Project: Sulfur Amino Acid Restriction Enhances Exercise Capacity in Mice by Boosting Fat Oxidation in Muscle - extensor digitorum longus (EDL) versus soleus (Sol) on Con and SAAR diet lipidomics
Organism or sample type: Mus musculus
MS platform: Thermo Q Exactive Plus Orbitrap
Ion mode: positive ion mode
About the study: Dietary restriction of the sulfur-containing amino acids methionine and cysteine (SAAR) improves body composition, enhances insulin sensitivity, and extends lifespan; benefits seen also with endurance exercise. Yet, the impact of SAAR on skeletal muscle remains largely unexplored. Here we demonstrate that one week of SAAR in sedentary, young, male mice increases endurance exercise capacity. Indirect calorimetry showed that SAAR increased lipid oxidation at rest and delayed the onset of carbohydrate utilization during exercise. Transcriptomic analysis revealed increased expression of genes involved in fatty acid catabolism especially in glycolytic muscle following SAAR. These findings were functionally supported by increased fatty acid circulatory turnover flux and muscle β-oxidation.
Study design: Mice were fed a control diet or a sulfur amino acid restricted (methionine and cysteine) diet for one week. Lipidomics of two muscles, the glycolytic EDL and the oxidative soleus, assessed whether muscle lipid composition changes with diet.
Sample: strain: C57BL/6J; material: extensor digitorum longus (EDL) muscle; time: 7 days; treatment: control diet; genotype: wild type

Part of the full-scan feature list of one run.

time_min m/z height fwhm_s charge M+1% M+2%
8.25 580.360 4.9e6 14 1 30 -
8.27 315.195 3.8e6 12 1 23 -
8.32 403.232 7.8e7 10 1 23 3
8.32 329.159 2.1e7 10 1 18 -
8.32 425.214 1.3e7 10 1 20 -
8.32 361.221 1.2e7 10 1 21 -
8.32 476.321 1.0e7 10 1 25 7
8.32 490.337 4.3e6 10 1 23 -
8.32 729.454 3.8e6 10 1 40 -
8.32 309.278 3.7e6 12 1 26 -
8.32 827.439 3.6e6 7 1 44 -
8.34 496.339 2.1e8 11 1 28 4
8.34 518.321 1.4e7 11 1 26 4
8.34 502.336 1.3e7 8 1 31 5
8.34 448.290 5.5e6 8 1 23 -
8.34 273.096 3.9e6 10 1 13 -
8.36 379.320 3.3e6 17 1 27 -
8.39 414.357 3.6e6 11 1 23 -
8.41 311.294 3.3e7 10 1 22 2
8.43 331.190 4.2e6 10 1 21 -
8.43 267.210 3.1e6 18 1 20 -
8.45 452.373 1.3e7 10 1 29 4
8.48 454.292 4.9e6 11 1 21 -
8.50 336.326 3.0e6 11 1 23 -
8.50 424.363 3.0e6 10 1 18 -
8.52 522.355 2.6e7 18 1 29 4
8.55 381.336 1.2e7 11 1 26 2
8.55 255.210 9.5e6 10 1 19 -
8.57 301.216 2.3e7 15 1 22 -
8.57 341.305 6.8e6 32 1 23 -
8.62 406.367 3.3e6 20 - - -
8.64 283.205 3.1e6 15 1 22 -
8.66 307.263 1.8e7 21 1 22 2
8.66 289.252 1.3e7 20 1 22 2
8.69 293.247 3.3e6 25 1 19 -
8.78 428.373 8.7e7 11 1 28 4
8.78 281.190 4.8e6 8 1 21 -
8.80 321.240 3.4e6 36 1 15 -
8.83 352.320 4.1e6 11 1 21 -
8.85 287.237 5.7e7 10 1 22 2
8.85 327.229 8.6e6 11 1 20 -
8.85 269.226 8.3e6 10 1 22 -
8.87 351.206 5.3e6 8 1 21 -
8.90 323.175 7.0e6 10 1 19 -
8.90 506.280 3.5e6 10 1 35 -
8.90 281.247 3.2e6 28 - - -
8.95 454.389 1.9e7 11 1 29 4
8.97 273.221 6.2e6 17 1 20 -
8.99 339.325 3.3e6 11 1 23 -
9.13 303.231 1.7e7 17 1 22 2
9.13 257.226 3.9e6 13 1 18 -
9.18 524.371 1.2e8 11 1 30 5
9.18 546.353 1.0e7 11 1 31 4
9.18 351.325 4.9e6 10 1 24 -
9.30 353.341 3.4e7 10 1 26 3
9.30 299.200 3.5e6 10 1 23 -
9.32 269.099 4.9e6 8 1 18 4
9.34 482.324 6.1e6 11 1 27 3
9.34 717.614 3.7e6 13 1 46 11
9.39 423.383 6.7e6 13 1 29 3
9.48 285.221 1.7e7 13 1 21 2
9.48 304.227 1.4e7 10 1 22 2
9.48 674.463 7.9e6 8 1 42 10
9.48 287.200 4.2e6 10 1 22 -
9.48 283.205 3.0e6 11 1 23 -
9.51 309.182 1.2e7 8 1 20 -
9.51 870.549 5.5e6 28 1 51 13
9.53 256.263 4.4e6 10 1 19 -
9.53 892.531 3.1e6 7 1 49 15
9.55 313.216 2.1e7 10 1 23 2
9.55 335.198 4.5e6 8 1 23 -
9.60 305.247 1.0e7 19 1 22 2
9.65 353.341 3.7e6 10 1 25 -
9.67 287.237 1.4e7 21 1 22 2
9.69 456.405 5.3e6 10 1 29 4
9.69 255.210 4.1e6 17 1 21 -
9.74 321.240 3.1e6 10 1 19 7
9.76 313.273 3.1e6 14 1 21 -
9.79 259.242 5.5e6 10 1 21 -
9.81 282.279 3.1e6 10 1 19 -
9.83 273.221 5.9e6 17 1 21 -
9.85 320.258 5.3e6 17 1 23 -
9.92 271.205 4.3e6 10 1 19 -
9.97 325.213 5.9e6 14 1 22 -
9.99 681.650 8.0e7 11 1 46 11
9.99 780.754 7.4e6 10 1 54 16
9.99 704.631 6.9e6 15 1 22 4
9.99 768.755 4.0e6 8 1 48 12
9.99 754.739 4.0e6 8 1 52 12
10.04 326.305 3.8e6 10 1 21 -
10.09 701.619 2.4e8 12 1 49 15
10.09 723.600 3.6e7 12 1 50 12
10.09 800.723 3.0e7 14 1 54 14
10.09 774.707 1.2e7 17 1 54 15
10.09 746.676 9.9e6 17 1 54 13
10.09 788.723 9.8e6 17 1 56 13
10.09 818.733 4.6e6 14 1 58 15
10.13 265.252 6.3e6 13 1 22 -
10.13 759.671 4.6e6 18 1 50 12
10.16 552.402 3.1e6 10 1 33 -
10.16 533.279 3.0e6 10 1 37 7
10.18 404.294 3.9e6 8 1 30 -
10.18 283.263 3.3e6 14 1 21 -
10.20 393.372 4.1e6 11 1 24 -
10.27 459.265 5.1e6 8 1 31 4
10.30 395.388 2.6e7 10 1 29 3
10.30 412.414 5.1e6 10 1 28 -
10.30 332.294 3.0e6 10 1 23 -
10.34 275.236 3.6e6 25 1 23 -
10.37 365.222 2.2e7 10 1 25 2
10.37 465.430 3.5e6 14 1 35 5
10.48 265.252 3.1e6 10 - - -
10.58 284.294 5.2e6 10 1 18 -
10.58 425.290 3.8e6 10 1 23 -
10.58 485.431 3.1e6 10 1 29 4
10.62 774.515 5.6e6 10 1 48 13
10.67 729.650 4.4e6 11 1 50 13
10.81 341.305 3.0e6 10 1 20 -
10.83 790.559 1.4e7 18 1 48 -
10.83 310.310 9.2e6 11 1 20 -
10.85 474.313 1.2e7 10 1 33 5
10.85 332.292 1.0e7 7 1 23 -
10.85 381.297 5.5e6 8 1 20 11
10.85 573.418 4.3e6 10 1 38 -
10.88 812.541 7.0e6 11 1 48 -
10.88 496.295 5.2e6 8 1 29 -
10.90 723.601 3.5e7 10 1 48 12
10.90 401.341 5.7e6 8 1 25 -
10.90 423.323 2.9e6 7 1 22 -
10.92 344.116 2.2e7 8 1 19 32
10.92 366.097 1.0e7 7 1 19 32
10.92 271.242 5.0e6 10 1 20 -
10.95 860.541 6.0e6 8 1 49 10
10.95 792.575 4.4e6 10 1 44 12
10.97 838.559 1.5e7 14 1 52 14
10.97 964.615 3.6e6 8 1 63 -
11.02 822.564 3.1e6 10 1 43 13
11.13 529.344 7.1e6 8 1 36 6
11.13 814.559 3.6e6 10 1 49 -
11.16 354.336 9.8e6 8 1 21 -
11.18 336.326 4.5e6 10 1 24 -
11.20 571.354 3.1e6 31 1 35 8
11.25 338.341 1.1e7 10 1 24 2
11.27 435.419 3.7e6 10 1 30 -
11.34 459.430 3.5e6 10 1 34 5
11.37 360.325 3.2e7 8 1 27 3
11.37 437.435 1.5e7 10 1 31 4
11.37 454.461 7.1e6 10 1 34 5
11.37 433.415 4.1e6 8 1 30 -
11.37 447.430 3.8e6 8 1 34 21
11.48 391.284 8.3e7 10 1 27 3
11.48 490.389 1.9e7 10 1 34 5
11.48 464.373 1.1e7 10 1 31 5
11.48 413.265 9.5e6 10 1 25 3
11.48 478.389 8.1e6 10 1 34 5
11.48 803.542 5.9e6 8 1 51 14
11.48 436.342 5.7e6 10 1 25 3
11.48 279.159 4.4e6 10 1 18 -
11.58 371.315 1.0e7 10 1 24 2
11.60 379.237 1.5e7 10 1 25 3
11.67 338.186 8.0e6 10 1 22 -
11.69 312.326 3.1e6 14 1 20 -
11.88 338.341 2.3e8 10 1 24 3
11.88 675.676 4.4e7 8 1 50 12
11.88 439.251 6.6e6 13 1 19 9
11.88 321.315 6.3e6 10 1 24 -
11.88 390.278 4.1e6 11 - - -
12.00 697.658 1.0e7 7 1 48 11
12.02 360.323 1.4e8 8 1 25 3
12.02 331.157 4.7e6 10 1 11 11
12.04 413.266 9.8e6 10 1 24 -
12.04 702.507 6.6e6 8 1 42 11
12.04 964.614 5.7e6 10 1 60 21
12.04 969.569 4.2e6 8 1 60 18
12.04 553.263 3.7e6 8 1 29 11
12.04 866.590 3.0e6 10 1 57 15
12.07 723.600 4.5e7 11 1 48 12
12.07 724.488 6.4e6 8 1 41 -
12.09 703.628 1.0e7 18 1 32 7
12.21 637.624 4.1e6 13 1 44 10
12.28 488.394 8.5e6 10 1 30 4
12.30 678.506 1.1e7 10 1 37 8
12.30 756.697 3.5e6 10 1 50 16
12.32 657.593 2.5e7 10 1 47 10
12.32 679.574 6.9e6 7 1 46 10
12.35 366.372 1.5e7 10 1 26 3
12.35 728.522 1.0e7 14 1 44 10
12.35 441.372 3.3e6 49 1 31 -
12.44 487.462 6.9e6 10 1 33 6
12.44 701.560 5.9e6 11 1 44 9
12.46 388.357 5.4e7 8 1 27 3
12.46 475.462 1.0e7 8 1 35 -
12.46 479.482 9.1e6 10 1 33 6
12.46 461.446 8.7e6 8 1 33 6
12.46 496.508 7.9e6 10 1 36 6
12.46 775.709 3.5e6 13 1 49 16
12.58 704.522 4.2e7 13 1 43 10
12.60 802.537 1.0e7 13 1 49 -
12.60 726.504 3.2e6 13 1 41 -
12.63 689.559 4.3e6 10 1 42 9
12.67 934.640 7.8e6 10 1 63 21
12.67 683.608 5.1e6 17 1 48 -
12.72 719.569 8.0e6 10 1 42 9
12.74 766.558 8.3e6 10 1 44 11
12.74 577.519 5.9e6 10 1 40 8
12.74 774.708 3.4e6 46 - - -
12.77 698.454 3.9e6 10 1 46 9
12.77 788.723 3.4e6 28 1 55 15
12.79 728.522 8.1e6 11 1 45 -
12.79 692.522 4.0e6 10 1 43 7
12.84 340.357 5.7e6 8 1 24 -
12.84 928.590 5.4e6 10 1 48 -
12.86 904.590 7.1e6 11 1 51 14
12.88 778.537 1.9e8 11 1 50 -
12.88 800.518 7.7e6 11 1 46 -
12.91 730.537 9.8e7 17 1 44 11
12.91 752.519 3.5e6 18 - - -
12.95 754.537 5.2e7 11 1 48 12
12.95 828.552 2.5e7 15 1 55 15
12.97 712.469 9.8e6 10 1 50 11
13.02 836.542 1.7e7 11 1 53 15
13.02 429.372 4.1e6 8 1 32 5
13.04 718.537 8.8e6 11 1 42 11
13.09 665.654 1.7e7 12 1 44 10
13.11 804.553 3.1e8 12 1 51 -
13.11 703.574 1.2e8 10 1 45 10
13.14 695.443 4.5e6 11 1 45 10
13.16 736.490 6.0e6 11 1 52 9
13.18 780.552 8.9e7 21 1 48 -
13.18 786.505 9.3e6 11 1 50 12
13.18 826.534 9.0e6 15 1 52 -
13.21 784.728 3.7e6 11 1 54 24
13.21 707.602 3.0e6 12 1 53 12
13.23 685.623 7.2e7 12 1 49 12
13.23 667.612 3.3e6 11 1 57 14
13.23 702.649 3.0e6 12 1 57 14
13.25 531.407 8.2e6 11 1 36 6
13.27 706.537 2.3e8 10 1 43 11
13.27 728.519 7.9e6 10 1 39 -
13.30 756.553 1.4e8 19 1 47 13
13.32 421.284 1.4e7 10 1 27 3
13.34 878.568 8.6e6 10 1 57 17
13.37 792.552 4.5e7 10 1 50 13
13.37 762.505 4.2e7 10 1 48 12
13.37 744.553 1.8e7 11 1 50 11
13.39 854.568 1.5e7 10 1 57 17
13.41 768.552 1.1e7 10 1 49 -
13.41 729.590 1.0e7 10 1 45 12
13.41 852.549 6.2e6 11 1 55 -
13.44 830.568 3.0e8 10 1 53 16
13.46 705.590 6.9e6 11 1 42 10
13.48 782.568 1.2e8 11 1 50 13
13.53 390.335 1.8e7 10 1 24 3
13.55 732.554 5.5e8 12 1 45 11
13.57 754.534 1.3e7 14 1 42 -
13.57 550.628 3.5e6 11 1 36 -
13.60 818.568 2.1e7 11 1 51 14
13.60 836.520 6.4e6 10 1 53 16
13.62 717.590 7.5e6 10 1 46 9
13.62 880.583 7.1e6 11 1 54 19
13.64 770.568 9.1e6 11 1 49 13
13.64 812.521 5.7e6 10 1 55 16
13.67 832.582 3.5e7 8 1 52 15
13.67 794.568 1.3e7 10 1 50 13
13.67 632.276 5.0e6 6 1 25 -
13.69 788.522 1.4e8 8 1 50 14
13.69 822.599 3.1e6 7 1 49 12
13.71 720.553 2.0e7 7 1 44 11
13.71 740.521 6.6e6 7 1 47 12
13.71 856.584 4.9e6 8 1 54 16
13.71 764.521 4.8e6 8 1 49 16
13.74 828.549 9.1e6 7 1 45 -
13.78 806.569 1.3e9 14 1 50 -
13.78 809.574 3.4e7 14 1 13 2
13.87 758.569 4.0e8 15 1 47 12
13.87 838.536 4.4e6 12 1 55 15
13.90 785.577 9.2e6 8 1 15 -
13.92 782.569 4.0e8 12 1 49 -
13.97 983.873 7.4e6 15 1 61 22
13.99 832.583 1.9e8 10 1 54 16
13.99 746.569 1.6e7 11 1 44 13
14.06 808.583 4.5e8 12 1 50 14
14.06 830.566 3.1e6 14 1 50 -
14.08 764.522 2.6e8 11 1 49 13
14.08 731.606 1.7e8 10 1 45 11
14.10 716.522 1.1e7 11 1 43 11
14.13 740.521 1.6e7 10 1 49 11
14.13 454.107 3.9e6 10 1 27 70
14.17 784.584 2.2e8 19 1 49 13
14.17 772.527 7.2e6 10 1 49 15
14.20 734.569 4.1e8 10 1 45 11
14.20 756.550 3.4e6 10 1 42 -
14.22 536.165 4.4e6 8 1 34 21
14.24 790.540 2.0e8 10 1 50 14
14.24 535.435 1.2e7 10 1 33 6
14.27 790.569 1.1e8 8 1 56 -
14.27 820.583 4.4e7 10 1 52 14
14.27 772.584 1.6e7 14 1 52 12
14.29 766.536 3.4e7 10 1 47 12
14.29 796.583 1.3e7 11 1 47 13
14.29 742.538 1.1e7 11 1 45 13
14.31 840.552 1.6e7 11 1 57 15
14.31 766.571 1.1e7 11 1 49 13
14.31 742.574 7.8e6 11 1 50 -
14.38 760.586 1.1e9 12 1 46 12
14.45 816.588 5.8e6 12 1 52 -
14.47 768.588 3.3e6 17 1 44 12
14.50 778.536 1.3e7 11 1 48 13
14.50 822.599 6.0e6 12 1 55 15
14.50 816.552 3.3e6 11 1 53 17
14.52 792.588 2.7e7 18 1 55 -
14.52 745.622 9.4e6 10 1 42 10
14.52 519.440 7.1e6 10 1 36 6
14.52 818.605 4.4e6 11 1 54 16
14.52 580.602 3.5e6 10 1 40 8
14.54 748.528 2.8e8 10 1 47 13
14.54 770.508 3.7e6 10 1 57 12
14.57 660.307 1.3e8 8 1 30 4
14.57 418.367 6.5e7 8 1 30 4
14.57 677.334 4.2e7 8 1 29 4
14.57 682.289 1.4e7 7 1 29 4
14.57 685.623 1.1e7 11 1 45 12
14.57 720.365 6.0e6 8 1 27 5
14.57 338.341 3.7e6 11 1 24 -
14.59 724.527 2.0e7 10 1 45 12
14.59 794.604 9.2e6 8 1 51 12
14.59 700.527 6.0e6 10 1 44 9
14.59 391.283 5.3e6 11 1 29 3
14.59 798.599 3.6e6 14 1 49 16
14.61 718.537 1.4e7 10 1 41 11
14.61 748.583 6.3e6 17 1 47 14
14.64 856.580 1.0e7 14 1 47 15
14.68 834.601 7.9e8 11 1 53 16
14.68 774.543 5.0e7 12 1 51 13
14.68 718.573 1.1e7 11 1 46 9
14.70 786.600 3.3e8 18 1 49 13
14.75 810.600 2.7e8 12 1 52 15
14.75 720.590 4.1e6 11 1 53 12
14.77 750.542 3.7e7 11 1 51 11
14.80 726.543 5.5e6 10 1 50 11
14.80 832.583 3.6e6 11 1 61 -
14.82 774.600 2.0e7 11 1 50 13
14.82 860.614 6.0e6 10 1 51 -
14.87 744.589 9.2e6 11 1 48 -
14.91 792.554 4.8e8 14 1 50 14
14.91 837.617 5.9e7 12 1 29 -
14.91 746.605 2.2e7 12 1 46 12
14.91 610.183 7.2e6 11 1 46 28
14.91 651.534 4.0e6 12 1 43 13
14.93 463.331 3.6e7 10 1 32 5
14.93 607.391 6.5e6 10 1 38 9
14.96 759.637 3.1e7 11 1 48 12
14.98 744.554 2.9e7 12 1 45 10
14.98 762.543 3.9e6 21 1 49 -
15.00 768.553 6.6e7 12 1 49 13
15.00 814.534 3.2e6 19 - - -
15.03 669.334 1.3e7 11 1 28 4
15.05 812.615 8.8e7 11 1 51 14
15.05 818.569 8.4e6 11 1 51 -
15.07 762.600 6.4e7 11 1 48 12
15.07 537.535 6.5e6 11 1 40 8
15.10 848.615 1.9e7 10 1 55 16
15.10 818.604 1.5e7 10 1 52 -
15.10 774.317 3.2e6 11 1 31 5
15.12 795.571 2.0e7 8 - - -
15.12 800.615 9.6e6 10 1 48 13
15.14 702.543 3.2e7 11 1 43 9
15.14 824.615 6.1e6 10 1 46 15
15.17 785.654 6.7e6 19 1 46 -
15.17 547.345 3.2e6 10 1 33 8
15.19 563.467 2.7e7 10 1 39 8
15.19 820.620 6.2e6 14 1 49 10
15.23 788.617 2.8e8 11 1 49 13
15.23 770.570 9.9e6 10 1 47 14
15.23 862.631 8.0e6 12 1 57 17
15.26 728.558 3.7e7 10 1 46 11
15.30 811.667 4.7e7 11 1 53 15
15.30 806.568 2.1e7 14 1 52 14
15.35 776.559 1.5e8 12 1 49 -
15.35 838.631 2.4e7 10 1 54 15
15.37 547.472 1.5e7 10 1 38 7
15.37 773.654 8.3e6 11 1 46 12
15.37 564.498 8.2e6 10 1 36 -
15.37 608.525 5.2e6 14 1 43 9
15.37 798.539 3.6e6 14 1 49 12
15.40 391.283 5.4e6 37 1 22 -
15.40 622.649 3.1e6 10 1 46 10
15.42 701.619 4.2e7 40 1 51 -
15.42 752.559 2.0e7 11 1 49 12
15.42 799.668 6.7e6 15 1 51 11
15.42 338.341 4.4e6 36 1 21 -
15.44 814.631 3.1e7 12 1 53 14
15.44 746.569 1.5e7 10 1 46 11
15.47 685.624 1.4e7 39 1 46 13
15.47 684.203 1.3e7 8 1 60 38
15.49 566.551 1.1e8 11 1 40 8
15.49 548.540 5.9e7 11 1 41 8
15.49 558.509 9.9e6 10 1 35 6
15.49 665.655 6.7e6 11 1 45 -
15.49 627.452 5.0e6 10 1 39 10
